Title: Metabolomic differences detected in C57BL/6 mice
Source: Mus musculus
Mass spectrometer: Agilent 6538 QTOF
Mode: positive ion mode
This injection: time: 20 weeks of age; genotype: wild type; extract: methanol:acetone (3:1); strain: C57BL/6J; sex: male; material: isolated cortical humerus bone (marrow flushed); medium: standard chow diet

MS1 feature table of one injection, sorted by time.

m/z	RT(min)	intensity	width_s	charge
333.150	7.22	1.8e3	15	-
123.962	7.25	4.9e3	14	-
249.091	7.25	3.4e3	52	-
162.123	7.25	3.4e3	37	-
288.014	7.25	3.1e3	16	-
186.100	7.25	3.1e3	20	-
425.174	7.25	2.0e3	41	-
142.970	7.25	1.5e3	15	-
558.244	7.27	2.5e3	8	-
539.262	7.27	2.4e3	15	2
532.291	7.27	1.5e3	7	-
550.253	7.29	1.2e4	14	2
1077.519	7.29	1.1e4	14	1
150.097	7.29	7.5e3	40	-
1055.541	7.29	6.6e3	12	1
622.301	7.29	2.8e3	22	1
281.051	7.29	1.8e3	11	-
659.308	7.29	1.8e3	20	-
334.115	7.31	1.0e4	11	-
112.083	7.31	4.7e3	38	-
169.113	7.31	3.4e3	46	-
350.086	7.31	2.8e3	12	-
243.133	7.31	2.8e3	11	-
339.195	7.31	2.4e3	18	-
220.860	7.31	2.3e3	19	-
223.114	7.31	2.1e3	42	-
331.166	7.31	1.8e3	12	-
263.109	7.34	8.3e3	15	-
683.312	7.34	7.0e3	15	1
440.235	7.34	3.0e3	5	-
645.875	7.34	2.7e3	8	2
333.017	7.34	2.3e3	20	-
336.115	7.34	1.9e3	11	-
648.352	7.36	7.2e3	7	2
639.325	7.36	5.4e3	8	-
615.345	7.36	4.1e3	8	1
135.053	7.36	3.1e3	46	-
656.338	7.36	2.9e3	5	-
301.061	7.36	2.5e3	44	-
379.229	7.36	2.1e3	49	-
519.189	7.36	2.0e3	29	-
101.114	7.36	1.5e3	50	-
177.116	7.36	1.5e3	18	-
635.312	7.38	5.3e3	18	-
107.056	7.38	4.3e3	50	-
180.109	7.38	3.6e3	40	-
359.078	7.38	2.4e3	34	-
547.189	7.38	2.1e3	35	-
374.133	7.38	1.6e3	14	-
166.092	7.40	9.6e3	46	-
210.084	7.40	4.0e3	46	-
200.034	7.40	3.4e3	67	-
163.966	7.40	3.3e3	54	-
681.304	7.40	1.6e3	8	-
624.315	7.40	1.5e3	10	-
613.328	7.40	1.5e3	18	-
331.020	7.43	4.4e3	45	-
125.984	7.43	3.2e3	14	-
129.098	7.43	2.8e3	102	-
197.891	7.43	2.1e3	20	-
196.065	7.43	2.0e3	34	-
534.307	7.43	1.7e3	8	-
172.856	7.43	1.6e3	23	-
392.137	7.43	1.6e3	7	-
315.045	7.43	1.4e3	26	-
285.089	7.45	1.2e4	54	-
687.281	7.45	4.5e3	11	1
181.105	7.45	4.3e3	46	-
194.088	7.45	4.1e3	40	-
396.114	7.45	3.9e3	15	-
139.121	7.45	3.8e3	34	-
735.283	7.45	3.7e3	15	1
224.096	7.45	2.8e3	35	-
121.086	7.45	2.6e3	89	-
623.351	7.47	3.7e3	8	-
295.045	7.47	3.1e3	38	-
453.172	7.47	2.5e3	38	-
771.246	7.47	1.9e3	18	-
715.296	7.47	1.5e3	8	-
331.160	7.47	1.5e3	12	-
543.316	7.47	1.5e3	12	-
576.317	7.47	1.5e3	26	-
609.295	7.50	8.0e3	8	1
126.961	7.50	7.0e3	125	-
295.147	7.50	2.2e3	12	-
197.886	7.50	2.1e3	19	-
711.284	7.50	1.9e3	10	-
533.174	7.50	1.7e3	15	-
647.290	7.50	1.4e3	8	-
185.058	7.52	6.5e3	52	-
670.365	7.52	5.5e3	7	2
157.075	7.52	4.7e3	67	-
828.542	7.52	2.0e3	50	1
225.128	7.52	1.7e3	26	-
263.104	7.54	6.2e3	22	-
377.153	7.54	4.1e3	19	-
454.572	7.54	3.9e3	7	-
376.127	7.54	1.7e3	20	-
268.160	7.54	1.5e3	12	-
234.119	7.56	5.1e3	10	-
